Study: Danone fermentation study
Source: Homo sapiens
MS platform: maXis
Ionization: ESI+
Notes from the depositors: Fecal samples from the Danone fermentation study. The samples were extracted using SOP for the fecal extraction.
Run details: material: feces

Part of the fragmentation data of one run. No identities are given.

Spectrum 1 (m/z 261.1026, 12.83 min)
84.9607 <240>; 85.0612 <293>; 97.1010 <266>; 105.0339 <999>; 147.1139 <306>; 152.9821 <266>; 153.0929 <293>; 165.9109 <266>; 169.0170 <453>; 172.9793 <240>; 203.0723 <293>; 209.0499 <346>; 219.9366 <346>; 220.9193 <226>; 235.0676 <253>; 241.9178 <360>; 243.0299 <360>; 245.1618 <226>

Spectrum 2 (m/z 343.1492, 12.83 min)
77.0385 <30>; 91.0444 <17>; 96.9847 <26>; 105.0326 <246>; 106.0368 <41>; 147.0086 <18>; 150.9825 <19>; 161.0142 <21>; 163.0741 <999>; 164.0777 <115>; 165.0766 <24>; 183.1351 <21>; 232.9517 <18>; 242.9511 <24>; 251.0674 <18>; 256.9433 <14>; 274.8026 <17>; 281.0347 <14>; 282.8799 <23>; 295.1903 <21>; 296.0228 <27>; 300.8823 <17>; 301.0960 <26>; 302.8507 <15>; 307.1805 <20>; 311.0706 <18>; 341.2576 <18>

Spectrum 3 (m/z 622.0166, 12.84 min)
149.0646 <923>; 185.9474 <333>; 207.9809 <318>; 220.9454 <394>; 243.9363 <666>; 245.9443 <394>; 246.7657 <409>; 250.9172 <348>; 270.9812 <333>; 274.9383 <999>; 292.9162 <318>; 302.9430 <333>; 323.8487 <620>; 331.9582 <318>; 336.9510 <454>; 337.0820 <424>; 337.1081 <757>; 367.3547 <439>; 369.7992 <560>; 378.2430 <500>; 388.7842 <363>; 395.8079 <409>; 417.4841 <318>; 427.3966 <394>; 457.9636 <318>; 474.0096 <363>; 474.7624 <333>; 477.9870 <469>; 487.0676 <318>; 505.7731 <560>; 511.9370 <333>; 527.7093 <318>; 528.7320 <696>; 539.8875 <363>; 540.0026 <454>; 558.0142 <514>

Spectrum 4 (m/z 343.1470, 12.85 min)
105.0320 <214>; 145.0973 <19>; 149.0618 <24>; 162.9421 <20>; 163.0481 <39>; 163.0744 <999>; 164.0580 <34>; 164.0772 <120>; 165.0555 <17>; 165.0860 <18>; 190.9214 <16>; 211.0013 <30>; 226.9333 <18>; 244.8776 <14>; 249.0591 <28>; 253.1554 <25>; 263.2014 <14>; 263.9119 <15>; 266.9142 <25>; 270.9941 <27>; 271.9013 <16>; 283.0342 <17>; 297.8547 <23>; 299.9098 <14>; 309.1402 <14>; 311.9324 <19>

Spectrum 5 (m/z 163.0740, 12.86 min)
91.0524 <40>; 105.0321 <518>; 106.0372 <62>; 117.0523 <50>; 134.9734 <44>; 139.9807 <37>; 159.1129 <35>; 163.0746 <999>

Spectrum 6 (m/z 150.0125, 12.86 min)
95.0462 <48>; 105.0319 <999>; 106.0349 <37>; 121.9631 <41>; 122.0182 <91>; 126.9680 <67>; 126.9923 <56>; 150.0138 <243>

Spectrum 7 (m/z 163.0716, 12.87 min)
83.0460 <47>; 84.9557 <26>; 85.0645 <33>; 93.0665 <51>; 105.0103 <76>; 105.0320 <609>; 106.9532 <26>; 117.9758 <28>; 139.9839 <25>; 146.0580 <30>; 149.9772 <33>; 152.9072 <45>; 153.0927 <50>; 153.9602 <37>; 163.0746 <999>

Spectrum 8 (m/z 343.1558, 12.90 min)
97.0638 <21>; 105.0328 <239>; 106.0346 <34>; 107.0353 <19>; 107.0827 <22>; 136.9338 <21>; 149.0600 <37>; 159.9866 <20>; 163.0269 <18>; 163.0740 <999>; 163.8286 <15>; 164.0769 <102>; 177.0164 <18>; 206.0199 <17>; 209.9711 <21>; 233.0037 <20>; 240.0020 <16>; 244.9586 <42>; 246.0062 <14>; 247.0834 <26>; 266.0116 <35>; 268.8946 <18>; 270.0252 <13>; 279.8648 <18>; 281.0587 <14>; 283.0214 <47>; 283.9301 <17>; 285.0227 <23>; 287.8658 <32>; 305.1108 <14>; 314.0475 <20>; 318.8384 <21>; 318.8878 <18>; 323.0671 <14>; 328.8581 <18>; 331.0355 <14>

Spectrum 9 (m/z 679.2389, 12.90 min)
105.0301 <14>; 155.1120 <16>; 157.8677 <25>; 271.9267 <13>; 274.8995 <16>; 283.0287 <20>; 297.0295 <18>; 306.9639 <23>; 316.9675 <25>; 317.1939 <14>; 322.8355 <17>; 335.2180 <15>; 337.0458 <15>; 337.1038 <304>; 337.1956 <15>; 338.0964 <39>; 339.1171 <13>; 365.0418 <28>; 365.1356 <999>; 365.3942 <20>; 366.1356 <184>; 367.1387 <23>; 384.8631 <21>; 391.1082 <17>; 484.7795 <17>; 485.1374 <14>; 509.3206 <19>; 522.8019 <15>; 549.1620 <14>; 567.7255 <19>; 568.9011 <20>; 576.7269 <23>; 592.6705 <15>; 605.6691 <15>; 637.5276 <17>; 676.9379 <16>

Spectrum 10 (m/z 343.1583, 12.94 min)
77.0351 <38>; 91.0549 <21>; 105.0332 <428>; 106.0409 <38>; 114.1451 <17>; 149.0591 <123>; 162.1209 <26>; 163.0742 <999>; 164.0767 <46>; 177.0203 <24>; 194.9687 <23>; 195.9211 <23>; 195.9695 <17>; 239.0005 <23>; 242.8935 <32>; 244.8839 <21>; 244.9497 <40>; 246.9824 <27>; 253.8863 <23>; 265.9125 <26>; 267.0439 <28>; 273.1193 <24>; 278.8620 <20>; 279.8678 <26>; 280.8924 <28>; 281.9009 <25>; 283.0406 <34>; 300.8813 <26>; 300.9955 <17>; 301.7943 <34>; 318.8690 <32>; 330.8914 <20>; 336.8618 <21>; 341.1864 <20>; 341.2637 <33>

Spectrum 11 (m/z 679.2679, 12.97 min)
105.0368 <51>; 129.0087 <35>; 145.0271 <37>; 149.0536 <38>; 160.9912 <25>; 233.0819 <22>; 267.0509 <30>; 304.8840 <22>; 307.0409 <23>; 336.8336 <26>; 337.1065 <463>; 338.1077 <144>; 339.1183 <37>; 354.8638 <25>; 364.3419 <27>; 365.1357 <999>; 366.0070 <30>; 366.1380 <231>; 367.1525 <38>; 400.8326 <26>; 410.8203 <22>; 433.8214 <27>; 434.3128 <26>; 466.7188 <32>; 468.7662 <40>; 490.5379 <23>; 501.6820 <35>; 512.3307 <35>; 562.2672 <27>; 565.8318 <24>; 569.8129 <24>; 591.7089 <23>; 608.8865 <37>; 610.7990 <36>; 629.7209 <28>; 637.5490 <23>

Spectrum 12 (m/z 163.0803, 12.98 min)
84.9607 <107>; 95.0485 <127>; 105.0317 <999>; 119.9677 <84>; 120.0773 <76>; 131.0456 <84>; 155.0170 <68>
